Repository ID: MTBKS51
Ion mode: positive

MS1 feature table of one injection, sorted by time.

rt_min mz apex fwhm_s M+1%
14.31 427.407 4.0e1 16 -
14.32 508.486 5.3e1 16 -
14.32 437.394 4.6e1 11 -
14.32 335.282 4.2e1 8 -
14.33 476.421 9.1e1 6 -
14.33 550.526 7.4e1 7 52
14.33 504.453 5.6e1 18 -
14.33 479.438 5.1e1 8 -
14.33 475.405 4.1e1 9 -
14.33 158.966 3.9e1 4 -
14.33 570.461 1.5e2 52 39
14.33 440.358 7.5e1 4 -
14.33 527.437 6.6e1 11 -
14.33 491.442 4.4e1 6 -
14.33 443.335 4.3e1 12 -
14.34 518.474 5.2e1 5 -
14.35 510.497 5.2e1 7 -
14.35 451.401 5.1e1 3 -
14.36 506.470 7.3e1 17 -
14.36 544.489 4.1e1 5 -
14.37 524.516 6.9e1 11 -
14.37 562.534 6.6e1 12 -
14.37 606.595 5.4e1 17 -
14.37 554.558 4.2e1 5 -
14.38 480.453 8.5e1 15 -
14.38 538.529 6.9e1 17 -
14.38 394.352 5.2e1 4 -
14.38 186.986 8.8e1 22 -
14.38 453.412 6.2e1 5 -
14.38 421.359 5.4e1 11 -
14.38 622.620 4.9e1 7 -
14.38 380.331 4.1e1 8 -
14.39 467.446 6.4e1 8 -
14.39 578.558 6.2e1 5 -
14.39 556.452 5.8e1 3 -
14.40 452.418 1.7e2 20 -
14.40 484.385 9.7e1 4 -
14.40 494.472 7.5e1 7 -
14.40 578.568 6.9e1 5 -
14.40 746.556 6.2e1 14 -
14.40 412.396 5.6e1 18 25
14.40 505.461 3.9e1 15 -
14.40 445.333 3.9e1 3 -
14.41 536.511 8.6e1 7 -
14.41 448.394 6.6e1 24 -
14.41 519.467 4.4e1 16 -
14.42 454.436 1.1e2 5 -
14.42 496.477 6.9e1 4 -
14.42 655.269 6.3e1 8 -
14.42 532.487 5.6e1 6 -
14.42 335.287 4.9e1 4 -
14.42 630.597 4.1e1 10 -
14.42 563.541 4.1e1 4 -
14.43 530.469 6.0e1 8 -
14.43 518.465 5.5e1 7 -
14.43 414.410 4.4e1 4 -
14.43 634.625 4.4e1 5 -
14.43 142.994 4.0e1 12 -
14.44 438.402 1.5e2 45 -
14.44 462.410 9.3e1 36 -
14.44 463.407 4.9e1 14 -
14.44 158.970 4.3e1 7 -
14.44 554.480 4.3e1 4 -
14.44 485.395 4.2e1 8 -
14.44 428.423 6.5e1 7 -
14.44 442.437 5.7e1 14 -
14.44 632.604 4.8e1 18 -
14.44 434.384 4.1e1 7 -
14.45 502.442 6.6e1 22 -
14.45 552.547 6.3e1 18 -
14.45 556.458 6.2e1 8 -
14.45 655.281 5.7e1 11 38
14.45 335.282 4.4e1 6 -
14.45 535.506 3.9e1 5 -
14.46 408.364 8.0e1 19 -
14.46 510.491 7.5e1 7 -
14.46 523.496 4.8e1 4 -
14.46 487.386 4.6e1 4 -
14.46 620.606 4.5e1 13 -
14.47 550.537 8.0e1 14 -
14.47 524.511 7.6e1 7 -
14.47 453.419 7.4e1 7 -
14.47 540.446 4.9e1 3 -
14.47 380.333 4.6e1 11 -
14.47 616.467 4.5e1 10 -
14.47 379.309 4.4e1 19 -
14.47 149.959 4.1e1 4 -
14.48 522.500 7.9e1 10 -
14.48 592.576 6.5e1 24 -
14.48 574.525 5.6e1 12 -
14.48 495.471 4.8e1 13 -
14.48 529.439 4.4e1 4 -
14.48 622.632 4.3e1 4 -
14.48 521.489 4.1e1 5 -
14.49 426.409 8.7e1 62 -
14.49 518.471 7.5e1 6 51
14.49 540.544 6.8e1 24 -
14.49 454.369 4.9e1 7 -
14.49 486.398 4.4e1 4 -
14.49 549.526 4.0e1 3 -
14.49 144.987 3.8e1 9 -
14.49 532.483 6.4e1 7 -
14.49 367.193 6.2e1 11 -
14.49 615.496 5.8e1 5 -
14.49 475.404 5.6e1 7 -
14.49 447.376 3.9e1 9 -
14.50 468.448 9.6e1 6 -
14.50 504.460 8.7e1 6 -
14.50 427.405 4.1e1 4 -
14.51 494.466 9.9e1 5 -
14.51 477.430 5.4e1 5 -
14.51 527.437 5.1e1 5 -
14.51 243.889 4.6e1 15 -
14.52 422.375 7.7e1 17 -
14.52 520.490 7.6e1 8 -
14.52 507.469 5.1e1 7 -
14.52 628.493 4.4e1 7 -
14.52 485.385 4.3e1 4 -
14.52 489.427 4.3e1 10 -
14.53 580.571 7.1e1 10 -
14.53 512.414 6.4e1 4 -
14.53 554.559 5.5e1 6 -
14.53 421.356 5.0e1 10 -
14.53 434.374 4.8e1 20 -
14.54 614.494 1.3e2 9 -
14.54 492.456 1.2e2 17 -
14.54 484.389 1.0e2 26 -
14.54 428.417 6.0e1 7 -
14.54 394.353 4.6e1 10 -
14.54 460.400 4.3e1 4 -
14.54 575.526 4.3e1 13 -
14.54 630.587 4.2e1 3 -
14.54 506.470 1.0e2 9 -
14.54 560.517 6.4e1 22 -
14.54 563.536 5.1e1 5 -
14.54 425.386 4.8e1 12 -
14.54 445.339 4.4e1 4 -
14.54 469.461 4.3e1 7 -
14.54 433.351 4.1e1 15 -
14.55 482.437 1.6e2 4 -
14.55 552.553 8.1e1 5 -
14.55 436.397 7.8e1 13 -
14.55 474.407 6.9e1 23 -
14.55 510.498 6.2e1 3 -
14.55 526.532 5.3e1 3 -
14.55 366.326 4.8e1 9 -
14.55 636.637 4.1e1 18 -
14.55 517.452 4.1e1 5 -
14.56 477.424 6.7e1 7 -
14.56 565.548 4.8e1 19 -
14.56 485.392 4.6e1 4 -
14.57 453.424 7.5e1 8 -
14.57 594.583 6.4e1 8 -
14.57 571.463 6.3e1 12 -
14.57 620.601 6.0e1 5 -
14.57 455.444 5.7e1 7 -
14.57 622.613 5.6e1 6 -
14.58 450.410 1.3e2 53 45
14.58 410.363 9.3e1 15 -
14.58 443.338 4.6e1 6 -
14.58 500.428 4.0e1 5 -
14.59 518.476 8.8e1 3 -
14.59 502.434 8.0e1 4 -
14.59 606.596 6.5e1 9 -
14.59 530.463 6.2e1 4 -
14.59 427.404 4.4e1 6 -
14.59 539.535 4.2e1 7 -
14.60 466.443 1.9e2 12 -
14.60 186.982 8.6e1 5 -
14.60 482.473 9.1e1 5 -
14.60 453.415 8.5e1 4 -
14.60 493.455 6.8e1 14 -
14.60 551.524 6.2e1 6 -
14.60 489.426 5.3e1 5 -
14.60 366.320 5.2e1 5 -
14.60 572.435 4.7e1 8 -
14.60 554.451 4.3e1 6 -
14.61 542.452 8.3e1 19 50
14.61 507.477 6.8e1 8 -
14.61 584.486 6.6e1 5 -
14.61 616.573 5.4e1 4 -
14.61 145.961 4.4e1 20 -
14.61 435.378 4.3e1 17 -
14.61 401.296 4.0e1 7 -
14.61 716.545 4.0e1 9 -
14.62 141.985 8.5e1 3 -
14.62 463.401 5.4e1 4 -
14.62 141.964 5.1e1 6 -
14.62 646.624 4.5e1 9 -
14.63 496.488 8.4e1 7 -
14.63 574.524 6.2e1 5 -
14.63 632.598 5.1e1 3 -
14.63 577.548 5.0e1 5 -
14.63 553.547 4.8e1 15 -
14.63 610.621 4.3e1 4 -
14.63 545.484 4.1e1 10 -
14.64 588.544 7.5e1 15 -
14.64 557.464 5.3e1 8 -
14.64 585.512 4.5e1 5 -
14.64 447.365 3.9e1 5 -
14.65 512.424 7.6e1 4 -
14.65 527.435 5.6e1 3 -
14.65 639.303 3.9e1 5 -
14.65 454.440 1.7e2 12 -
14.65 412.391 6.0e1 6 -
14.65 547.501 5.3e1 15 -
14.65 523.504 5.1e1 8 -
14.65 513.421 4.4e1 5 -
14.65 443.344 4.3e1 13 -
14.65 659.516 4.1e1 10 -
14.65 619.607 4.1e1 4 -
14.66 534.499 1.2e2 9 -
14.66 654.330 8.4e1 5 -
14.66 576.539 8.0e1 8 -
14.66 423.359 6.3e1 9 -
14.66 634.629 5.8e1 8 -
14.66 596.598 5.6e1 6 -
14.66 577.534 4.9e1 5 -
14.66 486.413 4.7e1 5 -
14.67 475.409 4.6e1 6 -
14.67 660.627 4.6e1 8 -
14.68 424.385 1.1e2 22 -
14.68 484.394 1.0e2 4 -
14.68 479.442 1.0e2 19 -
14.68 529.445 7.3e1 5 -
14.68 608.600 7.2e1 4 -
14.68 144.985 4.3e1 6 -
14.69 468.454 1.5e2 17 -
14.69 256.268 1.4e2 13 -
14.69 548.513 1.1e2 6 -
14.69 552.537 1.1e2 3 -
14.69 436.393 7.8e1 10 -
14.69 560.512 7.7e1 9 -
14.69 440.363 7.6e1 11 -
14.69 540.456 6.9e1 10 -
14.69 636.639 6.2e1 6 -
14.69 379.308 4.1e1 5 -
14.69 446.374 4.0e1 10 -
14.69 655.339 3.9e1 5 -
14.70 492.460 1.8e2 6 -
14.70 570.475 1.3e2 11 -
14.70 614.498 1.3e2 3 -
14.70 622.624 5.7e1 5 -
14.70 411.365 5.5e1 19 -
14.70 434.380 4.6e1 7 -
14.71 496.473 1.2e2 6 -
14.71 410.360 1.1e2 8 -
14.71 544.480 7.8e1 4 -
14.71 540.554 7.4e1 10 -
14.71 486.406 5.6e1 5 -
14.71 615.492 5.4e1 4 -
14.71 591.563 5.2e1 12 -
14.71 646.620 5.1e1 4 -
14.71 541.441 4.4e1 4 -
14.71 581.574 4.0e1 3 -
14.71 482.447 1.9e2 4 -
14.71 488.422 9.1e1 29 -
14.71 439.406 7.1e1 21 -
14.71 519.468 6.9e1 13 -
14.71 746.553 5.7e1 10 -
14.71 644.613 4.8e1 17 -
14.71 585.492 4.3e1 6 -
14.71 412.386 4.2e1 4 -
14.71 624.651 4.1e1 5 -
14.71 461.392 3.9e1 10 -
14.72 442.443 8.6e1 15 -
14.72 596.609 6.1e1 10 -
14.72 503.444 5.5e1 4 -
14.73 542.457 9.1e1 6 -
14.73 453.422 7.5e1 7 -
14.73 523.496 7.1e1 6 -
14.73 474.411 5.8e1 4 -
14.73 539.530 5.2e1 6 -
14.73 595.586 4.4e1 4 -
14.74 580.568 9.2e1 8 -
14.74 448.397 6.9e1 5 -
14.74 553.557 4.5e1 7 -
14.74 414.410 4.5e1 20 -
14.75 468.448 1.9e2 6 -
14.75 550.526 1.1e2 17 -
14.75 548.517 1.1e2 27 -
14.75 658.519 8.8e1 5 -
14.75 483.470 6.7e1 5 -
14.75 427.405 4.8e1 4 -
14.75 473.393 4.8e1 3 -
14.75 412.394 4.7e1 6 -
14.75 559.501 4.7e1 6 -
14.75 435.370 4.7e1 9 -
14.75 445.343 4.7e1 4 -
14.75 672.509 4.3e1 4 -
14.75 515.445 4.0e1 7 -
14.75 420.363 3.9e1 22 -
14.76 630.580 7.5e1 3 -
14.76 449.387 6.2e1 19 -
14.76 525.522 5.1e1 19 -
14.76 514.442 7.1e1 22 -
14.77 584.492 8.9e1 6 -
14.77 396.342 6.6e1 23 -
14.77 487.401 6.1e1 6 -
14.77 483.478 5.9e1 3 -
14.77 460.393 5.5e1 6 -
14.77 335.280 4.9e1 13 -
14.77 513.425 4.5e1 3 -
14.78 578.562 1.1e2 19 -
14.78 423.357 6.0e1 5 -
14.78 463.402 5.5e1 6 -
14.78 660.636 5.1e1 5 -
14.78 609.610 4.6e1 6 -
14.78 409.363 4.0e1 13 -
14.79 556.465 9.9e1 14 -
14.79 563.538 5.5e1 3 -
14.79 605.573 5.5e1 8 -
14.79 547.493 5.3e1 10 -
14.79 443.351 4.8e1 6 -
14.80 511.505 4.9e1 11 -
14.80 587.526 4.3e1 9 -
14.81 588.541 9.1e1 4 -
14.81 632.601 8.0e1 4 61
14.81 397.351 4.4e1 8 -
14.82 590.565 1.1e2 5 -
14.82 455.437 8.8e1 9 -
14.82 514.437 7.8e1 3 -
14.82 512.517 7.4e1 22 -
14.82 517.449 6.6e1 7 -
14.82 441.421 6.2e1 4 -
14.82 598.517 5.9e1 10 -
14.82 555.564 4.7e1 6 -
14.82 637.638 3.9e1 3 -
14.82 182.971 1.3e2 5 -
14.82 630.574 6.5e1 4 -
14.82 567.566 5.8e1 11 -
14.82 688.661 4.4e1 7 -
14.83 586.522 9.8e1 6 -
14.83 603.569 6.0e1 4 -
14.83 624.635 5.9e1 8 -
14.83 427.399 4.5e1 5 -
14.83 628.578 4.4e1 5 -
14.84 556.474 9.8e1 4 -
14.84 523.495 7.4e1 3 -
14.84 529.436 7.4e1 8 -
14.84 449.387 4.8e1 4 -
14.84 471.480 3.9e1 7 -
14.85 540.545 8.1e1 10 -
14.85 533.485 7.3e1 8 -
14.85 489.415 6.4e1 8 -
14.85 421.358 6.1e1 10 -
14.85 678.681 5.1e1 3 -
14.85 595.599 5.0e1 4 -
14.86 537.510 7.6e1 7 -
14.86 559.498 5.0e1 3 -
14.86 473.380 4.8e1 6 -
14.86 284.292 4.2e1 4 -
14.87 440.418 1.5e2 3 -
14.87 554.558 9.4e1 5 -
14.87 451.408 8.2e1 6 -
14.87 448.386 7.1e1 3 -
14.87 575.532 6.1e1 16 -
14.87 716.550 4.5e1 13 -
14.87 542.457 1.2e2 8 53
14.87 616.567 7.5e1 7 -
14.87 527.434 6.4e1 10 -
14.88 380.332 5.1e1 5 -
14.88 414.406 4.9e1 6 -
14.88 407.343 4.4e1 4 -
14.88 599.431 4.0e1 5 -
14.89 660.644 6.5e1 8 -
14.89 617.579 5.5e1 3 -
14.89 460.396 5.1e1 4 -
14.89 635.623 4.9e1 6 -
14.90 533.481 8.9e1 2 -
14.90 503.437 7.9e1 6 -
14.90 463.406 7.1e1 3 -
14.90 605.583 6.7e1 5 -
14.90 500.418 6.0e1 7 -
14.90 640.577 5.2e1 4 -
14.90 471.467 5.0e1 7 -
14.91 528.432 1.6e2 11 -
14.91 440.425 1.3e2 18 45
14.91 606.595 1.3e2 12 -
14.91 563.528 9.1e1 17 -
14.91 540.445 7.7e1 6 -
14.91 529.447 7.2e1 4 -
14.91 422.372 7.2e1 6 -
14.91 441.415 6.9e1 5 -
14.91 428.424 6.5e1 27 -
14.91 501.413 6.5e1 8 -
14.91 446.371 5.8e1 18 -
14.91 401.287 5.5e1 10 -
14.91 609.617 4.9e1 4 -
14.91 674.650 4.6e1 5 -
14.91 616.461 4.3e1 6 -
14.92 467.441 1.3e2 18 -
14.92 574.531 1.1e2 16 -
14.92 498.406 8.9e1 31 -
14.92 553.556 7.4e1 2 -
14.92 567.561 6.7e1 6 -
14.92 539.534 6.4e1 5 -
14.92 746.565 6.3e1 17 59
14.92 449.380 5.0e1 5 -
14.93 396.348 7.9e1 9 -
